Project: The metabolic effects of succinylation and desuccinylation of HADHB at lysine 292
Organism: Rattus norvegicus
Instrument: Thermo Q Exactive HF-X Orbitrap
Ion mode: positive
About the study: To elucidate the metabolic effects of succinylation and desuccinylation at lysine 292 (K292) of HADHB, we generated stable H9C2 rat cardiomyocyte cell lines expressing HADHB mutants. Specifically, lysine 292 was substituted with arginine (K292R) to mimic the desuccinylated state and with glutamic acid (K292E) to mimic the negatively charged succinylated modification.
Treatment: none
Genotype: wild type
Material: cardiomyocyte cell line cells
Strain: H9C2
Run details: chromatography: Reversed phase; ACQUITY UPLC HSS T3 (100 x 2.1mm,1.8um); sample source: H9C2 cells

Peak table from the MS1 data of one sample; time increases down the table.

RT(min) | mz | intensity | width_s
2.97 | 624.3237 | 2.2e6 | 7
2.97 | 379.2243 | 2.1e6 | 6
2.97 | 705.7915 | 1.9e6 | 20
2.97 | 565.2925 | 1.2e6 | 4
2.97 | 263.0845 | 1.2e6 | 8
2.97 | 681.0676 | 1.0e6 | 11
2.97 | 240.7814 | 9.4e5 | 8
2.97 | 611.1827 | 9.3e5 | 17
2.97 | 409.6959 | 9.0e5 | 3
2.99 | 421.2441 | 2.6e6 | 7
2.99 | 823.9306 | 1.7e6 | 11
2.99 | 710.7982 | 1.5e6 | 7
2.99 | 400.2396 | 1.4e6 | 4
2.99 | 618.8157 | 1.3e6 | 13
2.99 | 465.2504 | 9.2e5 | 5
2.99 | 112.0761 | 8.4e5 | 23
3.00 | 190.0891 | 6.7e6 | 11
3.00 | 705.9425 | 5.8e6 | 10
3.00 | 371.2271 | 4.7e6 | 6
3.00 | 393.2092 | 4.6e6 | 5
3.00 | 144.1747 | 2.7e6 | 8
3.00 | 109.0227 | 2.7e6 | 187
3.00 | 823.7637 | 2.1e6 | 7
3.00 | 706.6537 | 2.0e6 | 7
3.00 | 616.0699 | 1.5e6 | 17
3.00 | 514.2880 | 1.2e6 | 4
3.01 | 549.3992 | 1.1e7 | 11
3.01 | 549.2888 | 8.2e6 | 12
3.01 | 706.0832 | 7.2e6 | 10
3.01 | 617.6992 | 6.2e6 | 13
3.01 | 618.4481 | 3.7e6 | 10
3.01 | 549.1791 | 3.5e6 | 10
3.01 | 475.9346 | 2.6e6 | 4
3.01 | 213.1099 | 1.6e6 | 17
3.01 | 337.1689 | 1.4e6 | 6
3.01 | 610.2812 | 1.4e6 | 4
3.01 | 202.9696 | 1.0e6 | 64
3.01 | 195.0993 | 8.7e5 | 13
3.01 | 638.0810 | 8.6e5 | 5
3.02 | 828.2499 | 4.6e6 | 8
3.02 | 706.5156 | 3.5e6 | 8
3.02 | 618.5729 | 2.4e6 | 14
3.02 | 254.1022 | 2.1e6 | 7
3.02 | 706.7982 | 1.6e6 | 12
3.02 | 388.7340 | 1.3e6 | 7
3.02 | 638.4530 | 1.2e6 | 5
3.02 | 251.1387 | 1.2e6 | 5
3.02 | 126.0333 | 9.3e5 | 16
3.02 | 757.6600 | 8.7e5 | 5
3.04 | 706.2248 | 7.5e6 | 11
3.04 | 549.7309 | 4.4e6 | 14
3.04 | 402.2191 | 3.7e6 | 4
3.04 | 493.2641 | 2.9e6 | 4
3.04 | 823.5993 | 2.2e6 | 7
3.04 | 549.9586 | 1.9e6 | 8
3.04 | 823.4222 | 1.8e6 | 10
3.04 | 767.6752 | 1.7e6 | 5
3.04 | 255.1206 | 1.6e6 | 6
3.04 | 682.3104 | 1.5e6 | 5
3.04 | 774.1435 | 1.2e6 | 7
3.04 | 696.6424 | 1.1e6 | 4
3.04 | 156.0477 | 1.0e6 | 5
3.04 | 435.7493 | 9.5e5 | 8
3.05 | 706.3661 | 5.2e6 | 11
3.05 | 171.0993 | 2.7e6 | 12
3.05 | 529.1770 | 1.4e6 | 6
3.05 | 581.2734 | 1.1e6 | 4
3.05 | 388.9835 | 1.1e6 | 4
3.05 | 618.8279 | 1.1e6 | 7
3.06 | 572.2921 | 6.1e6 | 6
3.06 | 102.0917 | 6.1e6 | 62
3.06 | 549.8416 | 3.6e6 | 8
3.06 | 986.3969 | 2.1e6 | 5
3.06 | 243.1344 | 1.8e6 | 8
3.06 | 484.6975 | 1.7e6 | 4
3.06 | 355.6921 | 1.5e6 | 6
3.06 | 615.9467 | 1.4e6 | 6
3.06 | 473.9222 | 1.3e6 | 4
3.06 | 188.1280 | 1.3e6 | 6
3.06 | 355.9448 | 1.2e6 | 5
3.06 | 149.1175 | 1.1e6 | 11
3.06 | 278.1155 | 1.1e6 | 5
3.06 | 284.9720 | 8.3e5 | 12
3.07 | 493.7047 | 4.5e6 | 5
3.07 | 828.2626 | 4.0e6 | 9
3.07 | 479.2680 | 2.9e6 | 8
3.07 | 746.2167 | 1.0e6 | 7
3.07 | 519.2944 | 1.0e6 | 3
3.09 | 421.7509 | 9.8e6 | 5
3.09 | 434.0300 | 2.2e6 | 5
3.09 | 359.1961 | 1.6e6 | 5
3.09 | 340.2591 | 1.4e6 | 6
3.10 | 285.6671 | 3.9e6 | 5
3.10 | 433.8302 | 2.1e6 | 5
3.10 | 466.9323 | 1.8e6 | 5
3.10 | 176.1047 | 1.8e6 | 5
3.10 | 359.4481 | 1.7e6 | 5
3.10 | 434.2294 | 1.7e6 | 5
3.10 | 613.8184 | 1.2e6 | 5
3.10 | 160.0757 | 1.1e6 | 5
3.10 | 297.6661 | 9.1e5 | 3
3.11 | 219.1134 | 9.1e6 | 6
3.11 | 203.0888 | 1.4e6 | 11
3.11 | 614.2927 | 1.1e6 | 5
3.11 | 274.0918 | 1.0e6 | 8
3.12 | 215.1262 | 4.1e6 | 11
3.14 | 281.0957 | 2.1e6 | 11
3.14 | 536.6511 | 1.4e6 | 5
3.14 | 459.7407 | 1.2e6 | 4
3.14 | 588.9542 | 1.1e6 | 4
3.14 | 193.1433 | 9.3e5 | 11
3.15 | 402.7396 | 6.1e6 | 6
3.15 | 402.9909 | 6.1e6 | 5
3.15 | 437.2349 | 3.6e6 | 6
3.15 | 502.2619 | 1.8e6 | 6
3.15 | 370.6781 | 1.6e6 | 5
3.15 | 453.2074 | 1.6e6 | 6
3.15 | 221.1047 | 1.4e6 | 6
3.15 | 89.0795 | 8.5e5 | 15
3.16 | 244.1549 | 2.0e6 | 5
3.16 | 424.5665 | 1.1e6 | 5
3.16 | 528.1982 | 1.1e6 | 6
3.16 | 438.7171 | 1.1e6 | 4
3.16 | 266.0853 | 9.9e5 | 5
3.17 | 415.2538 | 3.2e6 | 6
3.17 | 502.5113 | 2.3e6 | 5
3.17 | 210.0588 | 1.8e6 | 5
3.17 | 410.7332 | 1.5e6 | 5
3.17 | 356.8781 | 1.4e6 | 13
3.17 | 387.7163 | 1.1e6 | 16
3.17 | 280.5103 | 1.0e6 | 9
3.17 | 152.9948 | 1.0e6 | 55
3.17 | 387.9664 | 9.4e5 | 11
3.19 | 508.9583 | 9.3e6 | 5
3.19 | 410.9848 | 1.4e6 | 5
3.19 | 346.8519 | 1.1e6 | 4
3.19 | 145.0649 | 8.6e5 | 6
3.20 | 202.0849 | 9.8e6 | 11
3.20 | 178.0862 | 2.2e6 | 43
3.20 | 379.8640 | 1.7e6 | 5
3.20 | 678.3382 | 1.5e6 | 6
3.20 | 334.6920 | 1.3e6 | 5
3.20 | 435.0001 | 1.2e6 | 5
3.20 | 691.3222 | 1.1e6 | 5
3.20 | 316.1909 | 9.8e5 | 4
3.21 | 162.0914 | 1.9e6 | 6
3.21 | 163.0749 | 1.7e6 | 6
3.21 | 478.2678 | 1.5e6 | 4
3.21 | 573.7178 | 1.1e6 | 4
3.21 | 158.5410 | 1.1e6 | 4
3.21 | 188.0740 | 1.1e6 | 5
3.21 | 388.4840 | 1.1e6 | 4
3.21 | 183.1126 | 8.4e5 | 4
3.22 | 91.0549 | 7.1e6 | 10
3.22 | 435.2509 | 1.8e6 | 4
3.22 | 891.6371 | 1.5e6 | 5
3.22 | 388.7350 | 1.3e6 | 5
3.22 | 370.5335 | 1.2e6 | 5
3.22 | 471.9236 | 1.1e6 | 5
3.22 | 489.7654 | 9.4e5 | 7
3.24 | 579.3078 | 8.0e6 | 5
3.24 | 338.4468 | 2.4e6 | 5
3.24 | 489.5158 | 1.6e6 | 5
3.24 | 277.1180 | 1.4e6 | 8
3.24 | 480.0639 | 1.4e6 | 5
3.24 | 891.3492 | 1.1e6 | 3
3.24 | 611.1828 | 8.5e5 | 5
3.25 | 338.1962 | 4.0e6 | 4
3.25 | 242.1098 | 2.8e6 | 5
3.25 | 892.0669 | 1.3e6 | 5
3.25 | 710.6474 | 1.2e6 | 8
3.25 | 503.1958 | 1.1e6 | 5
3.25 | 216.0628 | 8.8e5 | 6
3.26 | 116.1075 | 7.6e6 | 6
3.26 | 322.1773 | 6.0e6 | 7
3.26 | 274.1087 | 2.5e6 | 5
3.26 | 880.3555 | 1.0e6 | 5
3.26 | 571.3081 | 1.0e6 | 8
3.26 | 388.2168 | 9.6e5 | 5
3.28 | 136.0756 | 6.6e6 | 7
3.28 | 595.2948 | 5.9e6 | 5
3.28 | 120.0560 | 1.6e6 | 8
3.29 | 476.3080 | 1.0e7 | 6
3.29 | 245.5907 | 4.6e6 | 9
3.29 | 212.1181 | 4.5e6 | 6
3.29 | 490.1736 | 4.3e6 | 6
3.29 | 459.2811 | 1.9e6 | 5
3.29 | 197.0792 | 1.2e6 | 8
3.30 | 291.1001 | 2.1e6 | 14
3.30 | 344.2103 | 1.1e6 | 10
3.30 | 146.9804 | 9.7e5 | 61
3.30 | 418.4690 | 8.4e5 | 6
3.31 | 481.2608 | 2.1e6 | 6
3.31 | 577.5602 | 1.5e6 | 4
3.31 | 458.0613 | 1.2e6 | 6
3.31 | 488.2788 | 9.6e5 | 5
3.31 | 418.7193 | 9.1e5 | 6
3.33 | 514.7828 | 6.1e6 | 5
3.33 | 462.2457 | 3.4e6 | 12
3.33 | 288.5705 | 2.9e6 | 11
